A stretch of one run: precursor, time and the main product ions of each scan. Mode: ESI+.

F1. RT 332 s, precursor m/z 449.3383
- MAJOR [above 10% of base peak]: 59.062 / 436.340 / 391.284 / 431.379 / 449.340 / 149.023 / 383.325 / 167.034 / 366.370
- MINOR [below 10%]: 279.156 / 59.089 / 431.414 / 165.090 / 209.077 / 436.365 / 431.345 / 431.353 / 191.068 / 419.316 / 85.102 / 436.382

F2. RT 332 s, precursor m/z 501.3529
- MAJOR [above 10% of base peak]: 431.380 / 436.337 / 391.281 / 449.369 / 449.333 / 501.352 / 383.332 / 366.370 / 149.023 / 431.347
- MINOR [below 10%]: 403.352 / 449.280 / 165.090 / 402.321 / 151.032

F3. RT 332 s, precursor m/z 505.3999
- MAJOR [above 10% of base peak]: 59.063 / 505.404 / 449.354 / 436.343 / 501.437 / 501.351 / 59.084 / 326.308 / 501.396 / 391.304 / 431.350 / 431.394
- MINOR [below 10%]: 391.285 / 383.350 / 501.241 / 483.380 / 431.374 / 449.393

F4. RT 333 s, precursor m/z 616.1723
- MAJOR [above 10% of base peak]: 613.522 / 616.177 / 492.443 / 429.371 / 557.166 / 327.292
- MINOR [below 10%]: 492.392 / 356.073 / 363.167 / 447.348 / 427.383 / 298.081 / 447.335 / 447.358 / 429.394 / 165.090 / 203.176 / 301.095 / 381.300 / 269.232 / 262.279

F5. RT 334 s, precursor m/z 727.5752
- MAJOR [above 10% of base peak]: 711.538 / 652.466 / 727.575 / 528.474 / 184.073
- MINOR [below 10%]: 712.541 / 616.184 / 668.438 / 613.511

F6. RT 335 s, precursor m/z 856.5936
- MAJOR [above 10% of base peak]: 804.549 / 810.597 / 856.588 / 184.074
- MINOR [below 10%]: 625.515 / 800.518 / 810.506 / 780.552 / 798.551

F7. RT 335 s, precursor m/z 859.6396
- MAJOR [above 10% of base peak]: 804.553 / 413.265 / 810.596 / 856.587 / 859.638
- MINOR [below 10%]: 469.363 / 625.522 / 856.546 / 184.072 / 469.308 / 810.533 / 800.510 / 711.536 / 820.518 / 799.506 / 856.484 / 469.330 / 804.625 / 780.557

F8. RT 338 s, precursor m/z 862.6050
- MAJOR [above 10% of base peak]: 804.553 / 786.601 / 862.606 / 184.073
- MINOR [below 10%]: 752.521 / 845.480 / 731.544 / 805.567 / 777.523 / 801.977 / 786.482

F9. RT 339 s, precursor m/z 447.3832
- MAJOR [above 10% of base peak]: 149.022 / 85.101 / 71.087 / 141.162 / 289.181
- MINOR [below 10%]: 165.094 / 57.072 / 57.077 / 99.119 / 387.357 / 121.028 / 166.092 / 147.137 / 121.069 / 167.039 / 307.185

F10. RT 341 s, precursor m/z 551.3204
- MAJOR [above 10% of base peak]: 551.327 / 439.204 / 495.265 / 383.141 / 327.079
- MINOR [below 10%]: 251.044 / 495.302 / 433.366

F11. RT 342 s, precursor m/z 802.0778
- MAJOR [above 10% of base peak]: 219.175 / 220.178 / 785.531
- MINOR [below 10%]: 784.527 / 203.143 / 729.468 / 728.466 / 743.464 / 619.471 / 799.982 / 572.526

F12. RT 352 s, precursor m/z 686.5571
- MAJOR [above 10% of base peak]: 627.534 / 668.544 / 341.304
- MINOR [below 10%]: 686.564 / 506.493 / 250.253 / 488.484 / 524.501

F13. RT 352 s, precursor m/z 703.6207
- MAJOR [above 10% of base peak]: 184.073 / 685.562
- MINOR [below 10%]: 125.000 / 701.325 / 184.960 / 86.098 / 185.066 / 184.851 / 185.166 / 184.864

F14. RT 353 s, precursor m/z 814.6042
- MAJOR [above 10% of base peak]: 756.551 / 803.604 / 184.073 / 814.606
- MINOR [below 10%]: 806.561 / 603.538 / 744.466 / 673.500 / 804.549 / 620.469 / 629.533 / 627.527

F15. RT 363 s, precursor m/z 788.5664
- MAJOR [above 10% of base peak]: 647.502 / 744.550 / 184.073 / 603.534 / 599.501 / 605.509 / 729.500
- MINOR [below 10%]: 728.516 / 502.327 / 361.273 / 500.309 / 730.590 / 478.325 / 449.262 / 185.076 / 730.541 / 508.334 / 778.526

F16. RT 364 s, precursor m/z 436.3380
- MAJOR [above 10% of base peak]: 149.024 / 391.281 / 279.161 / 167.032
- MINOR [below 10%]: 71.087 / 261.150 / 57.073 / 191.069

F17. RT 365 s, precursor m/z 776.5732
- MAJOR [above 10% of base peak]: 776.579 / 766.534 / 184.073 / 764.540
- MINOR [below 10%]: 707.461 / 623.500 / 583.467 / 729.586 / 625.511 / 725.552 / 561.486 / 635.497 / 604.536 / 764.078 / 542.491 / 751.574 / 774.100 / 337.274 / 706.546 / 502.334 / 146.982 / 766.723

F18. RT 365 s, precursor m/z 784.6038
- MAJOR [above 10% of base peak]: 184.073 / 782.569 / 185.076
- MINOR [below 10%]: 186.077 / 782.064

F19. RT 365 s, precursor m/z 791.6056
- MAJOR [above 10% of base peak]: 784.574 / 791.602 / 789.578 / 184.073 / 369.351 / 370.354 / 733.551
- MINOR [below 10%]: 778.536 / 405.392 / 754.536 / 729.520 / 404.388 / 648.506 / 755.544 / 779.540 / 606.520 / 751.567 / 719.450 / 769.483 / 766.540 / 782.565 / 730.495

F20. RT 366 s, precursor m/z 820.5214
- MAJOR [above 10% of base peak]: 794.569 / 184.073 / 820.524
- MINOR [below 10%]: 761.441 / 792.023

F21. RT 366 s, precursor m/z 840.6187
- MAJOR [above 10% of base peak]: 782.567 / 794.568 / 840.617 / 184.073 / 820.526 / 820.570
- MINOR [below 10%]: 761.453 / 657.485 / 781.483 / 828.543 / 806.568 / 807.574 / 781.578 / 669.488 / 794.493 / 185.077

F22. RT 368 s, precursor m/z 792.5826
- MAJOR [above 10% of base peak]: 756.552 / 778.533
- MINOR [below 10%]: 184.073 / 595.475 / 603.532 / 719.452 / 734.548 / 733.555 / 732.559 / 370.351 / 792.578 / 732.529 / 755.544 / 371.354 / 405.394 / 369.348 / 609.488 / 779.531 / 776.028 / 733.477 / 645.505 / 754.123

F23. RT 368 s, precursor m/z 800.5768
- MAJOR [above 10% of base peak]: 756.554 / 800.584 / 792.554 / 778.527 / 603.529 / 184.073
- MINOR [below 10%]: 369.353 / 719.456 / 734.556 / 732.557 / 595.467 / 371.355 / 792.618 / 792.594 / 370.350 / 757.558 / 782.586 / 587.513 / 754.537 / 734.577 / 733.557 / 778.579

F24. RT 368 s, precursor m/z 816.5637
- MAJOR [above 10% of base peak]: 812.580 / 807.570 / 808.577 / 184.072 / 806.567 / 809.575 / 756.554 / 627.529 / 800.570 / 792.554 / 629.513
- MINOR [below 10%]: 757.471 / 778.531 / 804.555 / 633.487 / 185.076 / 753.503 / 758.561 / 623.498 / 627.559 / 792.611 / 341.308

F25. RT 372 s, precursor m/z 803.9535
- MAJOR [above 10% of base peak]: 682.560 / 264.268 / 520.508 / 184.072 / 783.571 / 700.572 / 782.568 / 502.498
- MINOR [below 10%]: 784.574 / 745.477 / 621.485 / 252.267 / 282.279 / 538.519 / 490.495 / 185.077 / 504.519 / 683.480 / 758.569 / 801.982 / 504.500 / 256.264

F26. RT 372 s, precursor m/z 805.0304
- MAJOR [above 10% of base peak]: 184.073 / 782.565 / 783.570 / 621.485 / 745.475 / 784.572 / 682.556 / 622.490 / 746.477
- MINOR [below 10%]: 520.513 / 717.584 / 700.572 / 785.590 / 185.077 / 769.471 / 758.569 / 502.495 / 146.981 / 125.001 / 645.483 / 787.608 / 785.571

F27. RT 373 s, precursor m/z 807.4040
- MAJOR [above 10% of base peak]: 184.073 / 185.076 / 804.990
- MINOR [below 10%]: 125.000 / 184.961 / 86.097 / 496.339 / 497.342 / 184.851

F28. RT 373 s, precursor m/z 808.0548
- MAJOR [above 10% of base peak]: 184.073 / 185.076
- MINOR [below 10%]: 125.000 / 186.078 / 805.985 / 804.984 / 86.097

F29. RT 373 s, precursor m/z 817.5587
- MAJOR [above 10% of base peak]: 808.576 / 184.073 / 807.570 / 185.076
- MINOR [below 10%]: 806.570 / 759.569 / 783.576 / 186.077 / 784.573 / 124.999 / 497.340 / 782.553

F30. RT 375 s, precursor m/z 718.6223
- MAJOR [above 10% of base peak]: 184.073 / 185.076
- MINOR [below 10%]: 700.582 / 124.999 / 716.293

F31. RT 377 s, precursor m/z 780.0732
- MAJOR [above 10% of base peak]: 759.572 / 184.072 / 758.568 / 760.574 / 721.478 / 597.483
- MINOR [below 10%]: 185.076 / 575.504 / 761.582 / 146.980 / 778.049 / 186.078

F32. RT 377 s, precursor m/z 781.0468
- MAJOR [above 10% of base peak]: 184.072 / 758.568 / 759.570 / 760.573 / 721.476 / 597.486 / 722.478 / 598.483 / 761.579 / 575.501
- MINOR [below 10%]: 146.981 / 621.485 / 576.504 / 745.473 / 185.076 / 762.577 / 579.529 / 124.999 / 186.078 / 465.233 / 781.045

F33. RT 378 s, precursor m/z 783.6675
- MAJOR [above 10% of base peak]: 184.073 / 185.075 / 781.064
- MINOR [below 10%]: 125.000 / 184.960 / 86.098 / 497.341 / 184.865 / 184.850 / 496.338 / 527.329 / 781.557

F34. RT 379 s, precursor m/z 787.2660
- MAJOR [above 10% of base peak]: 784.575 / 184.073 / 185.076 / 186.077
- MINOR [below 10%]: 124.999 / 782.571 / 758.571 / 187.079 / 783.571 / 497.341

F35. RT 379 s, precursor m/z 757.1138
- MAJOR [above 10% of base peak]: 184.072
- MINOR [below 10%]: 185.078 / 478.324

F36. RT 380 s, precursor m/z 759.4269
- MAJOR [above 10% of base peak]: 184.073 / 185.075 / 757.144
- MINOR [below 10%]: 125.000 / 184.960 / 184.864 / 86.098 / 497.343 / 184.850 / 496.338 / 576.503 / 503.331

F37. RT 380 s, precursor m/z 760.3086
- MAJOR [above 10% of base peak]: 184.073 / 185.076 / 186.078
- MINOR [below 10%]: 758.137 / 125.000 / 86.097

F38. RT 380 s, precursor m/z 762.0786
- MAJOR [above 10% of base peak]: 184.073 / 185.076 / 186.077
- MINOR [below 10%]: 760.570 / 187.080 / 124.999

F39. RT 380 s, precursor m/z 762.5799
- MAJOR [above 10% of base peak]: 762.582 / 184.073
- MINOR [below 10%]: 185.076 / 186.077 / 187.080 / 760.587 / 125.000

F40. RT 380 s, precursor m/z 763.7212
- MAJOR [above 10% of base peak]: 184.073 / 761.577 / 186.077 / 185.076 / 623.507 / 187.081
- MINOR [below 10%]: 579.533 / 185.100 / 499.343 / 188.082

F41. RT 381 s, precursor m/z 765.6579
- MAJOR [above 10% of base peak]: 623.502 / 579.534 / 624.505 / 580.537 / 762.582
- MINOR [below 10%]: 763.583 / 748.542 / 761.572 / 354.280 / 327.292 / 340.283 / 313.274

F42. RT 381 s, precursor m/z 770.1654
- MAJOR [above 10% of base peak]: 581.541 / 580.538 / 579.533 / 624.504 / 765.527 / 623.502 / 764.526
- MINOR [below 10%]: 184.072 / 758.570 / 759.573 / 753.552 / 752.552 / 762.583 / 721.475 / 327.291 / 578.683 / 328.291 / 254.257 / 764.585 / 502.326

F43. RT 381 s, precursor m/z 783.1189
- MAJOR [above 10% of base peak]: 184.073 / 185.076
- MINOR [below 10%]: 781.061 / 125.000 / 581.541 / 580.535 / 86.098 / 780.056 / 496.339 / 184.960

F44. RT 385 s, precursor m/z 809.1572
- MAJOR [above 10% of base peak]: 184.074 / 185.076
- MINOR [below 10%]: 806.996 / 125.000 / 184.961 / 86.098 / 522.356 / 805.997 / 523.358

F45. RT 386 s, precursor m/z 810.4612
- MAJOR [above 10% of base peak]: 184.074 / 185.077 / 186.078
- MINOR [below 10%]: 807.994 / 125.000

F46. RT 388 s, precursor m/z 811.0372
- MAJOR [above 10% of base peak]: 184.073 / 790.573 / 185.076 / 186.077
- MINOR [below 10%]: 649.520 / 125.000 / 807.993

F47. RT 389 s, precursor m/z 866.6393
- MAJOR [above 10% of base peak]: 858.598 / 808.585 / 184.073 / 866.639
- MINOR [below 10%]: 810.593 / 783.564

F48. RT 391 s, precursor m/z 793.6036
- MAJOR [above 10% of base peak]: 793.594 / 784.586 / 785.589 / 184.073 / 791.580
- MINOR [below 10%]: 786.592 / 185.077 / 652.537 / 758.570 / 760.576 / 759.573 / 780.553 / 791.047 / 650.521 / 783.573 / 782.564

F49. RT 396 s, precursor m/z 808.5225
- MAJOR [above 10% of base peak]: 184.073 / 805.996
- MINOR [below 10%]: 185.071 / 125.000 / 184.960 / 496.339 / 185.168 / 184.864 / 86.098 / 184.851 / 552.344 / 625.517 / 772.581 / 478.329 / 185.925

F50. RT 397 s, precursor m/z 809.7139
- MAJOR [above 10% of base peak]: 184.073 / 185.076 / 806.996
- MINOR [below 10%]: 125.000 / 184.961 / 86.098

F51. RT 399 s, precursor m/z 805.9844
- MAJOR [above 10% of base peak]: 797.589 / 184.073 / 784.584
- MINOR [below 10%]: 747.490 / 785.588 / 623.500 / 185.076 / 786.594 / 787.614 / 796.580 / 125.000 / 803.985 / 758.568 / 601.519 / 759.572 / 760.582

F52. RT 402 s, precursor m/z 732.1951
- MAJOR [above 10% of base peak]: 184.073
- MINOR [below 10%]: 185.076 / 124.999 / 714.599 / 429.373 / 730.264

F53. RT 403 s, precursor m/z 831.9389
- MAJOR [above 10% of base peak]: 768.588 / 184.073
- MINOR [below 10%]: 627.530 / 760.580 / 773.508 / 649.514 / 773.588 / 482.360 / 124.998 / 772.496

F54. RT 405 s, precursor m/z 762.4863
- MAJOR [above 10% of base peak]: 184.073 / 185.076 / 186.077
- MINOR [below 10%]: 760.148 / 758.569 / 125.000 / 86.097

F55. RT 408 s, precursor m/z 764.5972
- MAJOR [above 10% of base peak]: 764.597 / 184.073
- MINOR [below 10%]: 185.076 / 186.077 / 579.534 / 187.080 / 762.148 / 762.599

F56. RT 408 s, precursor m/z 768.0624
- MAJOR [above 10% of base peak]: 764.596 / 184.073 / 627.534
- MINOR [below 10%]: 763.594 / 185.077 / 579.530 / 186.079 / 758.573 / 626.520 / 187.081 / 760.582

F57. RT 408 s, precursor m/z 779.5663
- MAJOR [above 10% of base peak]: 768.590 / 184.073 / 764.597
- MINOR [below 10%]: 627.537 / 504.342 / 478.330 / 760.585 / 577.522 / 761.598 / 666.287 / 767.588 / 579.534 / 739.469

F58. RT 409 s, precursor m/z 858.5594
- MAJOR [above 10% of base peak]: 834.600 / 184.073 / 833.652
- MINOR [below 10%]: 833.587 / 799.520 / 675.526 / 798.536 / 835.577

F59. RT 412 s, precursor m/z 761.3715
- MAJOR [above 10% of base peak]: 184.073 / 185.076
- MINOR [below 10%]: 759.148 / 125.000 / 86.097

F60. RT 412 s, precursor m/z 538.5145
- MAJOR [above 10% of base peak]: 520.510 / 264.268 / 538.521 / 361.035
- MINOR [below 10%]: 502.492 / 252.266 / 282.276 / 250.245 / 282.294 / 223.086 / 301.067

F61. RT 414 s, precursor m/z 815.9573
- MAJOR [above 10% of base peak]: 810.599 / 184.073
- MINOR [below 10%]: 524.367 / 125.000 / 186.077 / 185.076 / 526.328 / 627.531 / 506.356 / 184.959 / 184.860 / 786.599 / 185.166 / 341.304 / 187.080

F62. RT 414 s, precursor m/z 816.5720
- MAJOR [above 10% of base peak]: 810.600 / 184.073 / 186.077 / 185.076 / 787.597 / 786.606
- MINOR [below 10%]: 187.080 / 811.601 / 786.573 / 526.323 / 188.082 / 627.545 / 524.376 / 814.625 / 532.327 / 529.391 / 510.373 / 813.998

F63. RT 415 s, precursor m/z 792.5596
- MAJOR [above 10% of base peak]: 789.611 / 792.556 / 651.535 / 184.074
- MINOR [below 10%]: 185.077 / 186.078 / 788.606 / 187.083 / 341.304

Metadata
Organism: Mus musculus
Treatment: maternal Western high-fat diet, no BPA
Time: 10 months
Material: plasma
Title: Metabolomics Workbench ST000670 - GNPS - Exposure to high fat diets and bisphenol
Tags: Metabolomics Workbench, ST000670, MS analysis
